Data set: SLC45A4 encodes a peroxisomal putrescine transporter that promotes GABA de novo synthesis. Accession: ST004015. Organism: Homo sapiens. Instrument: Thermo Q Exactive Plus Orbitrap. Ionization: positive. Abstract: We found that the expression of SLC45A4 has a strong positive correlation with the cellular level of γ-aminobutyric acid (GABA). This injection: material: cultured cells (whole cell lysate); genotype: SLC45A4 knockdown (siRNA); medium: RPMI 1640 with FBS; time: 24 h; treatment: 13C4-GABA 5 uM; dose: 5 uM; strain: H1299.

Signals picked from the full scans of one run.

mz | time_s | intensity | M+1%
258.169 | 40 | 3.8e4 | -
295.158 | 41 | 3.7e4 | -
101.079 | 41 | 3.4e4 | -
134.117 | 41 | 2.3e5 | -
107.967 | 41 | 9.9e4 | -
504.939 | 41 | 3.8e4 | -
268.211 | 41 | 3.5e4 | -
116.071 | 42 | 4.0e4 | -
274.170 | 42 | 3.5e4 | -
128.118 | 42 | 3.5e4 | -
150.112 | 43 | 4.1e4 | -
95.077 | 43 | 3.9e4 | -
243.045 | 43 | 3.4e4 | -
140.107 | 43 | 3.5e4 | -
444.985 | 44 | 5.0e4 | -
165.091 | 44 | 3.5e4 | -
367.237 | 44 | 4.1e4 | -
110.060 | 44 | 4.4e4 | -
213.970 | 44 | 3.8e4 | -
223.002 | 44 | 3.5e4 | -
125.028 | 44 | 3.4e4 | -
166.048 | 45 | 5.7e4 | -
174.149 | 45 | 3.6e4 | -
424.962 | 45 | 3.5e4 | -
243.178 | 45 | 3.5e4 | -
537.982 | 45 | 4.4e4 | -
118.065 | 45 | 4.2e4 | -
481.980 | 45 | 3.6e4 | -
398.988 | 45 | 3.6e4 | -
288.944 | 45 | 3.4e4 | -
198.055 | 46 | 3.8e4 | -
287.220 | 46 | 3.5e4 | -
562.981 | 46 | 4.5e4 | -
223.096 | 46 | 3.7e4 | -
120.056 | 48 | 3.9e4 | -
180.138 | 48 | 3.4e4 | -
293.195 | 48 | 3.7e4 | -
145.133 | 48 | 3.6e4 | -
424.024 | 49 | 4.2e4 | -
209.153 | 49 | 3.6e4 | -
155.154 | 50 | 4.1e4 | -
101.079 | 50 | 3.4e4 | -
208.154 | 50 | 3.7e4 | -
504.939 | 50 | 3.6e4 | -
166.048 | 51 | 5.5e4 | -
174.082 | 51 | 5.0e4 | -
584.975 | 51 | 3.7e4 | -
267.171 | 51 | 3.6e4 | -
341.941 | 53 | 3.9e4 | -
165.091 | 53 | 3.5e4 | -
315.177 | 53 | 3.6e4 | -
140.999 | 53 | 4.1e4 | -
202.019 | 53 | 3.7e4 | -
287.220 | 53 | 3.5e4 | -
186.112 | 54 | 3.4e4 | -
293.195 | 55 | 4.0e4 | -
367.237 | 55 | 3.9e4 | -
169.133 | 55 | 3.7e4 | -
113.071 | 55 | 3.4e4 | -
257.135 | 55 | 3.9e4 | -
223.002 | 55 | 3.5e4 | -
342.238 | 56 | 3.4e4 | -
397.966 | 56 | 3.9e4 | -
368.263 | 56 | 3.8e4 | -
209.153 | 57 | 3.4e4 | -
586.942 | 58 | 3.8e4 | -
302.196 | 58 | 3.5e4 | -
78.956 | 58 | 3.4e4 | -
424.962 | 58 | 3.4e4 | -
184.062 | 58 | 3.6e4 | -
92.071 | 59 | 4.0e4 | -
144.032 | 59 | 3.5e4 | -
167.964 | 59 | 3.6e4 | -
224.050 | 60 | 3.6e4 | -
274.170 | 60 | 3.5e4 | -
181.169 | 60 | 3.4e4 | -
106.997 | 60 | 3.4e4 | -
423.944 | 60 | 4.9e4 | -
366.139 | 60 | 4.9e4 | -
393.298 | 60 | 4.5e4 | -
465.000 | 61 | 3.7e4 | -
169.133 | 61 | 3.7e4 | -
244.932 | 62 | 3.8e4 | -
197.992 | 63 | 3.7e4 | -
338.107 | 63 | 3.9e4 | -
196.154 | 63 | 3.6e4 | -
138.091 | 63 | 3.4e4 | -
584.975 | 63 | 3.5e4 | -
224.979 | 64 | 1.4e5 | -
247.968 | 65 | 4.5e4 | -
166.086 | 65 | 3.7e4 | -
296.206 | 65 | 3.7e4 | -
182.077 | 66 | 3.7e4 | -
168.102 | 66 | 4.0e4 | -
174.149 | 67 | 3.9e4 | -
101.079 | 67 | 3.6e4 | -
397.966 | 67 | 3.6e4 | -
98.072 | 67 | 3.6e4 | -
180.951 | 67 | 3.5e4 | -
398.988 | 67 | 3.5e4 | -
194.146 | 68 | 4.4e4 | -
444.931 | 68 | 3.7e4 | -
397.991 | 68 | 4.3e4 | -
223.173 | 68 | 3.7e4 | -
342.975 | 69 | 3.5e4 | -
165.091 | 71 | 3.5e4 | -
850.248 | 71 | 1.1e5 | 72
813.556 | 71 | 6.4e4 | 71
266.005 | 71 | 4.6e4 | -
120.056 | 71 | 3.6e4 | -
702.212 | 71 | 2.1e5 | 65
776.230 | 71 | 1.7e5 | 62
924.267 | 71 | 7.0e4 | 92
166.048 | 71 | 5.1e4 | -
628.193 | 72 | 2.8e5 | 54
664.455 | 72 | 2.5e5 | 23
685.434 | 72 | 2.0e5 | -
654.330 | 72 | 5.0e4 | -
998.284 | 72 | 3.8e4 | -
708.510 | 72 | 1.1e5 | 57
902.392 | 72 | 6.8e4 | 58
610.183 | 72 | 5.7e4 | -
853.248 | 72 | 4.3e4 | -
305.948 | 72 | 3.7e4 | -
704.210 | 72 | 1.1e5 | 40
495.268 | 72 | 4.9e4 | -
188.128 | 72 | 3.5e4 | -
419.274 | 73 | 1.6e5 | -
429.239 | 73 | 1.6e5 | 33
792.627 | 73 | 5.7e4 | -
631.192 | 73 | 5.6e4 | -
347.959 | 73 | 5.5e4 | -
454.292 | 73 | 5.1e4 | -
714.585 | 73 | 4.3e4 | -
436.341 | 73 | 2.2e5 | 23
268.211 | 73 | 4.0e4 | -
121.028 | 73 | 3.6e4 | -
480.156 | 73 | 2.4e5 | 33
424.282 | 73 | 1.5e5 | 29
150.027 | 73 | 1.1e5 | -
371.101 | 73 | 1.0e5 | -
801.550 | 73 | 5.4e4 | 60
96.045 | 73 | 4.1e4 | -
202.027 | 73 | 3.7e4 | -
562.981 | 73 | 3.6e4 | -
288.030 | 73 | 3.4e4 | -
462.146 | 74 | 2.6e5 | -
380.330 | 74 | 1.7e5 | -
463.129 | 74 | 1.1e5 | -
686.437 | 74 | 9.9e4 | -
311.179 | 74 | 6.7e4 | -
647.457 | 74 | 6.1e4 | -
612.555 | 74 | 5.4e4 | -
118.065 | 74 | 5.3e4 | -
484.253 | 74 | 5.0e4 | -
266.173 | 74 | 4.9e4 | -
295.158 | 74 | 3.9e4 | -
199.169 | 74 | 3.7e4 | -
209.153 | 74 | 2.5e5 | -
198.185 | 74 | 1.6e5 | -
208.169 | 74 | 1.6e5 | -
338.341 | 74 | 1.0e5 | -
223.063 | 74 | 9.9e4 | -
209.177 | 74 | 9.8e4 | -
297.082 | 74 | 7.9e4 | -
401.341 | 74 | 6.7e4 | -
343.168 | 74 | 6.6e4 | -
182.165 | 74 | 5.6e4 | -
95.086 | 74 | 5.4e4 | -
490.345 | 74 | 4.6e4 | -
243.178 | 74 | 3.9e4 | -
315.963 | 74 | 3.7e4 | -
431.383 | 74 | 1.5e5 | 32
406.138 | 74 | 1.3e5 | -
538.519 | 74 | 1.1e5 | 40
227.211 | 74 | 7.2e4 | -
482.153 | 74 | 6.1e4 | -
485.112 | 74 | 5.0e4 | -
610.538 | 74 | 4.5e4 | -
536.503 | 74 | 4.3e4 | -
617.510 | 74 | 4.3e4 | -
256.227 | 74 | 4.2e4 | -
389.111 | 75 | 2.3e5 | 30
492.323 | 75 | 1.1e5 | -
173.132 | 75 | 9.5e4 | -
533.349 | 75 | 5.7e4 | -
381.334 | 75 | 5.6e4 | -
214.180 | 75 | 4.9e4 | -
354.336 | 75 | 4.4e4 | -
191.143 | 75 | 1.0e5 | -
329.153 | 75 | 8.5e4 | -
411.093 | 75 | 6.5e4 | -
254.211 | 75 | 5.7e4 | -
163.148 | 75 | 5.3e4 | -
768.536 | 75 | 1.8e5 | 58
414.215 | 75 | 1.2e5 | -
606.237 | 75 | 7.9e4 | -
306.300 | 75 | 4.8e4 | -
116.986 | 75 | 3.9e4 | -
463.146 | 76 | 1.0e5 | -
